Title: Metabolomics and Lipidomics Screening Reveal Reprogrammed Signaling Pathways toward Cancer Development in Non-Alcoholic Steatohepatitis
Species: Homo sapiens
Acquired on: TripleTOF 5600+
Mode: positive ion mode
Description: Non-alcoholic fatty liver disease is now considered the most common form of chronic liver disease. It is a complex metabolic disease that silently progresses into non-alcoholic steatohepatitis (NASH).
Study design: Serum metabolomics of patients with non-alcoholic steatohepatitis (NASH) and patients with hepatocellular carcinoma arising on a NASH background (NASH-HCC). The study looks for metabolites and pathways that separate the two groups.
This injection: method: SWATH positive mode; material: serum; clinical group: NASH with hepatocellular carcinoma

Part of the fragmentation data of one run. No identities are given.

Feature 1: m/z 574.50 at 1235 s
| ProductMz | Relative intensity |
| --- | --- |
| 517.3948 | 17 |
| 521.4213 | 18 |
| 533.3860 | 23 |
| 535.3962 | 20 |
| 550.6272 | 19 |
| 553.4125 | 17 |
| 555.3621 | 28 |
| 557.3661 | 100 |
| 558.3701 | 39 |
| 559.3846 | 38 |
| 560.3764 | 17 |
| 563.3538 | 18 |
| 571.3402 | 39 |
| 572.3465 | 18 |

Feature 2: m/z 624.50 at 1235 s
| ProductMz | Relative intensity |
| --- | --- |
| 355.0693 | 73 |
| 601.3887 | 59 |
| 603.4111 | 43 |
| 604.4313 | 30 |
| 605.4290 | 65 |
| 607.3702 | 29 |
| 608.4158 | 30 |
| 610.1813 | 100 |
| 611.1820 | 81 |
| 612.1782 | 42 |
| 615.4052 | 57 |
| 617.4183 | 54 |
| 619.4059 | 51 |
| 621.3984 | 63 |

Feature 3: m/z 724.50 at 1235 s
| ProductMz | Relative intensity |
| --- | --- |
| 184.0729 | 100 |
| 701.3958 | 19 |
| 701.5617 | 44 |
| 702.5484 | 22 |
| 703.5687 | 39 |
| 704.5714 | 13 |
| 705.5126 | 22 |
| 709.4491 | 15 |
| 711.4833 | 55 |
| 712.4872 | 19 |
| 713.4869 | 52 |
| 714.5287 | 91 |
| 715.5312 | 61 |
| 716.5300 | 22 |

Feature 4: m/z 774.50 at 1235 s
| ProductMz | Relative intensity |
| --- | --- |
| 184.0737 | 100 |
| 185.0773 | 9 |
| 752.5160 | 6 |
| 756.5515 | 31 |
| 757.5687 | 14 |
| 758.2234 | 8 |
| 758.5653 | 52 |
| 759.5728 | 26 |
| 760.5743 | 23 |
| 767.5021 | 13 |
| 768.5429 | 6 |
| 769.5139 | 7 |
| 770.5250 | 10 |
| 772.5443 | 7 |

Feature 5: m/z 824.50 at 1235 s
| ProductMz | Relative intensity |
| --- | --- |
| 184.0729 | 36 |
| 761.4435 | 17 |
| 804.5441 | 37 |
| 805.5499 | 22 |
| 806.5732 | 100 |
| 807.5708 | 54 |
| 808.5801 | 37 |
| 809.5767 | 18 |
| 811.5389 | 11 |
| 818.5128 | 25 |
| 819.5322 | 15 |
| 820.5226 | 91 |
| 821.5303 | 49 |
| 822.5316 | 25 |

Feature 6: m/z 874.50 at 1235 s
| ProductMz | Relative intensity |
| --- | --- |
| 469.2081 | 44 |
| 599.4915 | 63 |
| 600.4928 | 40 |
| 603.5262 | 49 |
| 604.5260 | 41 |
| 627.5309 | 41 |
| 854.5389 | 62 |
| 855.5401 | 58 |
| 856.5389 | 67 |
| 859.5352 | 60 |
| 863.4031 | 40 |
| 870.5537 | 100 |
| 871.5084 | 45 |
| 872.5513 | 83 |

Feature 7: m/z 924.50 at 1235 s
| ProductMz | Relative intensity |
| --- | --- |
| 481.3485 | 54 |
| 489.2386 | 48 |
| 505.3224 | 62 |
| 506.3307 | 53 |
| 525.2952 | 50 |
| 527.1827 | 60 |
| 527.3093 | 53 |
| 541.2847 | 45 |
| 627.5310 | 100 |
| 903.5511 | 50 |
| 905.5872 | 44 |
| 922.4861 | 53 |
| 922.6719 | 53 |
| 924.5084 | 49 |

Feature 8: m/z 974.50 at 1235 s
| ProductMz | Relative intensity |
| --- | --- |
| 481.3456 | 58 |
| 487.3394 | 57 |
| 489.3458 | 55 |
| 497.3270 | 48 |
| 503.3133 | 100 |
| 505.3270 | 94 |
| 507.3670 | 78 |
| 519.2950 | 50 |
| 525.2959 | 74 |
| 527.3035 | 65 |
| 529.3206 | 61 |
| 567.2822 | 45 |
| 951.5742 | 57 |
| 966.6890 | 44 |

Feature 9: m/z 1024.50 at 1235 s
| ProductMz | Relative intensity |
| --- | --- |
| 541.2769 | 62 |
| 545.3216 | 68 |
| 561.2891 | 75 |
| 571.3395 | 66 |
| 1002.6025 | 89 |
| 1005.4493 | 71 |
| 1007.6239 | 71 |
| 1009.6495 | 66 |
| 1011.6682 | 100 |
| 1014.6469 | 73 |
| 1017.6035 | 82 |
| 1019.5936 | 66 |
| 1021.7185 | 79 |
| 1022.6783 | 59 |

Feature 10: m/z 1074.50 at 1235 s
| ProductMz | Relative intensity |
| --- | --- |
| 543.3110 | 67 |
| 557.3607 | 66 |
| 579.3738 | 71 |
| 1052.6919 | 79 |
| 1053.7244 | 68 |
| 1055.6655 | 68 |
| 1056.7695 | 71 |
| 1057.6489 | 85 |
| 1063.9323 | 73 |
| 1064.6890 | 68 |
| 1065.6091 | 62 |
| 1066.6184 | 62 |
| 1069.6943 | 100 |
| 1071.6409 | 85 |

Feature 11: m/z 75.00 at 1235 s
| ProductMz | Relative intensity |
| --- | --- |
| 53.0027 | 17 |
| 53.0382 | 6 |
| 58.0274 | 3 |
| 58.0640 | 4 |
| 59.0492 | 100 |
| 60.0454 | 13 |
| 60.0817 | 5 |
| 61.0306 | 8 |
| 65.0400 | 5 |
| 69.0448 | 16 |
| 70.0644 | 5 |
| 72.0448 | 7 |
| 72.0829 | 5 |

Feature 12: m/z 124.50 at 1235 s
| ProductMz | Relative intensity |
| --- | --- |
| 58.0655 | 61 |
| 59.0492 | 65 |
| 59.0724 | 27 |
| 65.0388 | 43 |
| 72.0820 | 16 |
| 73.0642 | 25 |
| 77.0377 | 17 |
| 79.0559 | 16 |
| 91.0533 | 20 |
| 107.0714 | 17 |
| 108.0814 | 19 |
| 118.0878 | 100 |
| 121.0288 | 26 |
| 122.0919 | 18 |

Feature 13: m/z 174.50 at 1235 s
| ProductMz | Relative intensity |
| --- | --- |
| 73.0631 | 11 |
| 91.0528 | 14 |
| 102.0890 | 12 |
| 105.0699 | 11 |
| 121.0804 | 10 |
| 130.0622 | 11 |
| 131.0849 | 12 |
| 135.0435 | 22 |
| 149.0219 | 40 |
| 158.0943 | 16 |
| 158.1514 | 100 |
| 159.1545 | 10 |
| 162.1105 | 21 |
| 163.0372 | 18 |

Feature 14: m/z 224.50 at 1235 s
| ProductMz | Relative intensity |
| --- | --- |
| 91.0551 | 20 |
| 105.0705 | 14 |
| 117.0696 | 17 |
| 145.0992 | 18 |
| 149.0231 | 73 |
| 159.0663 | 15 |
| 173.0818 | 15 |
| 177.1279 | 14 |
| 203.1414 | 14 |
| 205.1588 | 100 |
| 207.1738 | 15 |
| 217.1066 | 19 |
| 219.1732 | 22 |
| 220.1797 | 37 |

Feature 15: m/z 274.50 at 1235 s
| ProductMz | Relative intensity |
| --- | --- |
| 57.0687 | 4 |
| 81.0698 | 3 |
| 107.0685 | 3 |
| 121.0273 | 3 |
| 121.0999 | 3 |
| 123.0804 | 3 |
| 149.0225 | 100 |
| 150.0269 | 10 |
| 179.1426 | 28 |
| 180.1467 | 3 |
| 205.0854 | 5 |
| 253.1789 | 10 |
| 256.2979 | 6 |
| 270.2780 | 3 |

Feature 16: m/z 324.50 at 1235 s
| ProductMz | Relative intensity |
| --- | --- |
| 57.0704 | 26 |
| 89.0602 | 23 |
| 109.0996 | 18 |
| 133.0958 | 20 |
| 151.0968 | 44 |
| 269.2454 | 19 |
| 281.2499 | 20 |
| 293.2260 | 21 |
| 304.2982 | 34 |
| 317.1129 | 18 |
| 319.2840 | 100 |
| 320.2960 | 32 |
| 321.2360 | 55 |
| 322.2415 | 20 |

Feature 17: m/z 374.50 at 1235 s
| ProductMz | Relative intensity |
| --- | --- |
| 133.0900 | 26 |
| 149.0229 | 71 |
| 195.1222 | 21 |
| 315.2683 | 19 |
| 327.2571 | 24 |
| 333.2802 | 21 |
| 347.2970 | 21 |
| 357.2771 | 86 |
| 358.2797 | 40 |
| 360.3633 | 100 |
| 361.3668 | 33 |
| 363.3099 | 86 |
| 364.3105 | 25 |
| 367.2468 | 24 |

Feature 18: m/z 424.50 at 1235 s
| ProductMz | Relative intensity |
| --- | --- |
| 129.0188 | 60 |
| 139.0039 | 37 |
| 157.0135 | 34 |
| 185.0817 | 77 |
| 259.1531 | 44 |
| 273.0962 | 26 |
| 329.1595 | 35 |
| 389.3422 | 100 |
| 390.3449 | 31 |
| 401.3010 | 28 |
| 407.3418 | 64 |
| 408.3395 | 31 |
| 415.3506 | 27 |
| 419.3148 | 30 |

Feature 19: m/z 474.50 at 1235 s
| ProductMz | Relative intensity |
| --- | --- |
| 281.2480 | 36 |
| 403.3586 | 100 |
| 413.3419 | 39 |
| 415.3556 | 65 |
| 429.3390 | 70 |
| 431.3531 | 67 |
| 433.3650 | 53 |
| 447.3473 | 79 |
| 449.3632 | 52 |
| 451.3698 | 53 |
| 463.3413 | 41 |
| 465.3583 | 92 |
| 467.3729 | 65 |
| 468.3876 | 48 |

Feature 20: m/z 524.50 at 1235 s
| ProductMz | Relative intensity |
| --- | --- |
| 223.1678 | 30 |
| 489.2282 | 32 |
| 501.3925 | 100 |
| 502.3969 | 45 |
| 503.3149 | 74 |
| 504.3180 | 33 |
| 505.3290 | 85 |
| 506.3332 | 37 |
| 507.3553 | 62 |
| 508.3602 | 28 |
| 515.3696 | 30 |
| 517.3855 | 23 |
| 519.3973 | 25 |
| 521.3245 | 24 |

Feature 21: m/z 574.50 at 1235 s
| ProductMz | Relative intensity |
| --- | --- |
| 517.3837 | 19 |
| 521.4153 | 18 |
| 535.4001 | 18 |
| 550.6219 | 15 |
| 551.3586 | 17 |
| 554.4013 | 16 |
| 555.3531 | 25 |
| 557.3621 | 100 |
| 558.3652 | 45 |
| 559.3726 | 40 |
| 560.3824 | 15 |
| 561.4078 | 15 |
| 571.3399 | 39 |
| 572.3379 | 18 |

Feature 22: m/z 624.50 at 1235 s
| ProductMz | Relative intensity |
| --- | --- |
| 355.0668 | 65 |
| 589.4395 | 33 |
| 601.3870 | 45 |
| 603.4095 | 85 |
| 604.4189 | 40 |
| 605.4201 | 86 |
| 607.3796 | 42 |
| 609.4440 | 62 |
| 610.1780 | 100 |
| 611.1786 | 57 |
| 612.1767 | 44 |
| 613.4276 | 42 |
| 619.3876 | 73 |
| 621.4001 | 69 |

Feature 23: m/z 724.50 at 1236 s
| ProductMz | Relative intensity |
| --- | --- |
| 184.0734 | 93 |
| 701.4511 | 24 |
| 701.5551 | 47 |
| 702.5440 | 36 |
| 703.5716 | 27 |
| 705.5662 | 14 |
| 708.4882 | 16 |
| 711.4855 | 50 |
| 712.4905 | 24 |
| 713.4963 | 48 |
| 714.5327 | 100 |
| 715.5288 | 53 |
| 716.5374 | 20 |
| 718.5440 | 13 |

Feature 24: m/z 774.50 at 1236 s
| ProductMz | Relative intensity |
| --- | --- |
| 184.0719 | 100 |
| 185.0753 | 9 |
| 754.5255 | 7 |
| 756.5532 | 31 |
| 757.5585 | 18 |
| 758.5692 | 49 |
| 759.5703 | 27 |
| 760.5839 | 24 |
| 766.5402 | 6 |
| 767.5079 | 11 |
| 769.5234 | 11 |
| 770.5120 | 13 |
| 771.5107 | 11 |
| 772.5359 | 10 |

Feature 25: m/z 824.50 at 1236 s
| ProductMz | Relative intensity |
| --- | --- |
| 184.0713 | 41 |
| 761.4507 | 23 |
| 804.5475 | 43 |
| 805.5495 | 21 |
| 806.5701 | 100 |
| 807.5683 | 55 |
| 808.5747 | 39 |
| 811.5181 | 16 |
| 814.5575 | 18 |
| 818.5098 | 29 |
| 819.5197 | 24 |
| 820.5192 | 93 |
| 821.5244 | 56 |
| 822.5205 | 24 |

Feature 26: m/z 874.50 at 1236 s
| ProductMz | Relative intensity |
| --- | --- |
| 599.5073 | 61 |
| 603.5338 | 68 |
| 852.5809 | 86 |
| 853.5804 | 50 |
| 854.5601 | 83 |
| 855.5493 | 90 |
| 856.5625 | 55 |
| 857.5485 | 67 |
| 858.5878 | 93 |
| 859.5082 | 86 |
| 865.5228 | 70 |
| 866.5322 | 58 |
| 869.4541 | 52 |
| 870.5432 | 100 |

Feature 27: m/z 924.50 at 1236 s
| ProductMz | Relative intensity |
| --- | --- |
| 487.3389 | 68 |
| 489.3491 | 77 |
| 507.1581 | 69 |
| 511.3152 | 72 |
| 900.5804 | 67 |
| 901.5295 | 100 |
| 903.5711 | 67 |
| 907.5413 | 86 |
| 908.5635 | 76 |
| 910.5750 | 79 |
| 920.6511 | 67 |
| 921.5152 | 79 |
| 922.0140 | 96 |
| 922.6534 | 84 |

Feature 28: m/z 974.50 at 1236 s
| ProductMz | Relative intensity |
| --- | --- |
| 489.3574 | 55 |
| 503.3210 | 100 |
| 505.3227 | 77 |
| 507.3615 | 65 |
| 519.3110 | 70 |
| 525.3157 | 42 |
| 527.3156 | 76 |
| 529.3375 | 43 |
| 545.3116 | 52 |
| 952.6091 | 44 |
| 955.6675 | 45 |
| 961.4823 | 44 |
| 964.6753 | 68 |
| 965.6406 | 44 |

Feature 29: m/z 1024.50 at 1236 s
| ProductMz | Relative intensity |
| --- | --- |
| 489.3262 | 71 |
| 541.2589 | 60 |
| 543.2816 | 63 |
| 545.3243 | 66 |
| 561.2922 | 63 |
| 583.2833 | 61 |
| 1001.6277 | 60 |
| 1004.6526 | 66 |
| 1007.6357 | 100 |
| 1008.6343 | 63 |
| 1012.6688 | 68 |
| 1013.6992 | 67 |
| 1016.6510 | 59 |
| 1018.6014 | 72 |

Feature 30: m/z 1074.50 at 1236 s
| ProductMz | Relative intensity |
| --- | --- |
| 609.2825 | 38 |
| 614.3281 | 38 |
| 1052.6307 | 61 |
| 1053.4956 | 46 |
| 1060.6735 | 44 |
| 1062.0990 | 44 |
| 1062.7437 | 59 |
| 1063.5800 | 87 |
| 1065.6378 | 59 |
| 1065.6956 | 43 |
| 1066.6021 | 46 |
| 1069.6796 | 100 |
| 1071.4747 | 48 |
| 1071.6719 | 46 |
